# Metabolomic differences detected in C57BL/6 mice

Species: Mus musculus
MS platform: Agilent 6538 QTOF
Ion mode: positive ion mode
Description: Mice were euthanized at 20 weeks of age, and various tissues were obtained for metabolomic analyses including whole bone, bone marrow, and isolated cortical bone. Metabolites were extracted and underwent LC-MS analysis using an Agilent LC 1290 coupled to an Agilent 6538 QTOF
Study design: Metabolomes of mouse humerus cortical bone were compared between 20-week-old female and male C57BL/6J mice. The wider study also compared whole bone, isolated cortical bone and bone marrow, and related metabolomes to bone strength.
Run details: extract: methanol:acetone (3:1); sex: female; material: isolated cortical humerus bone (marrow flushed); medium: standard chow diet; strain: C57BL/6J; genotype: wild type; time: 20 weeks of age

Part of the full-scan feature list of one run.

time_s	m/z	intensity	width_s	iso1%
247	132.075	2.1e5	10	6
247	148.000	1.6e5	10	4
247	126.019	7.4e4	10	-
247	332.953	6.7e4	12	7
247	479.950	5.0e4	10	12
247	463.970	3.8e4	10	13
247	626.942	2.9e4	8	16
247	495.920	2.5e4	10	10
247	420.012	2.0e4	8	-
247	610.971	1.9e4	8	17
247	294.997	1.9e4	8	-
247	642.918	1.8e4	8	12
247	441.988	1.8e4	8	-
247	773.934	1.7e4	7	18
247	457.967	1.4e4	8	-
247	398.027	1.3e4	8	-
247	523.040	1.3e4	8	-
247	789.911	1.3e4	8	-
247	920.929	1.1e4	8	27
247	435.984	1.1e4	8	-
248	169.983	2.2e5	29	4
248	481.940	1.1e4	14	-
249	673.330	3.0e5	10	30
249	657.363	1.9e5	10	32
249	340.176	4.3e4	10	31
251	390.912	1.1e4	27	-
252	192.010	1.2e4	8	-
252	640.354	1.1e4	11	74
255	106.108	1.5e4	15	-
256	638.367	2.0e4	10	67
256	646.352	1.2e4	11	68
256	630.378	1.1e4	12	67
258	201.928	4.8e4	38	-
263	701.385	8.7e4	10	32
264	717.363	1.5e5	11	36
264	362.189	6.7e4	10	10
264	362.685	2.5e4	8	27
264	370.175	1.6e4	10	48
268	660.380	1.5e4	11	79
270	321.928	1.3e4	19	-
270	668.367	1.3e4	10	74
273	103.952	7.3e4	57	-
273	150.123	1.7e4	68	-
275	105.951	3.6e4	60	-
275	242.922	1.5e4	14	-
275	226.948	1.1e4	14	-
277	103.127	2.8e4	11	-
277	786.494	1.4e4	10	42
278	392.186	3.9e4	10	37
278	384.203	3.6e4	10	41
278	745.408	3.0e4	10	-
279	761.388	8.8e4	8	37
279	400.174	1.7e4	10	38
279	461.255	1.2e4	7	-
281	102.127	4.5e5	29	-
281	176.062	3.6e4	8	8
281	188.065	1.9e4	11	-
281	208.012	1.8e4	8	-
282	132.075	1.0e5	11	6
282	210.048	1.9e4	7	-
282	107.045	1.5e4	8	-
283	120.078	3.1e5	8	9
283	103.053	5.7e4	5	-
283	162.109	2.6e4	8	7
283	776.548	2.1e4	8	48
283	166.083	2.0e4	8	-
283	774.534	1.5e4	20	35
285	748.516	3.0e4	8	44
285	752.547	2.7e4	10	44
285	165.050	2.2e4	7	-
285	242.012	1.7e4	5	-
285	770.503	1.3e4	18	47
285	119.048	1.1e4	7	-
286	724.516	2.8e4	10	39
286	750.535	1.5e4	12	43
286	746.501	1.4e4	10	-
287	792.543	9.0e4	8	44
287	814.527	3.4e4	22	46
287	790.527	2.7e4	20	45
287	830.505	2.5e4	11	47
289	768.544	4.5e4	10	46
289	764.510	3.0e4	8	50
290	103.127	3.0e4	7	-
292	122.923	3.6e4	10	-
292	112.895	2.3e4	11	-
292	274.870	1.6e4	8	-
292	258.896	1.3e4	10	-
292	114.891	1.1e4	31	-
292	702.536	1.1e4	18	42
293	805.411	4.9e4	10	37
293	422.189	3.9e4	8	37
293	414.202	3.0e4	8	19
293	766.531	1.6e4	16	50
293	406.214	1.1e4	8	38
294	167.152	3.2e4	37	-
294	744.545	2.3e4	12	50
294	746.558	1.3e4	18	38
294	782.500	1.2e4	7	40
294	740.507	1.2e4	8	50
294	169.168	1.1e4	45	-
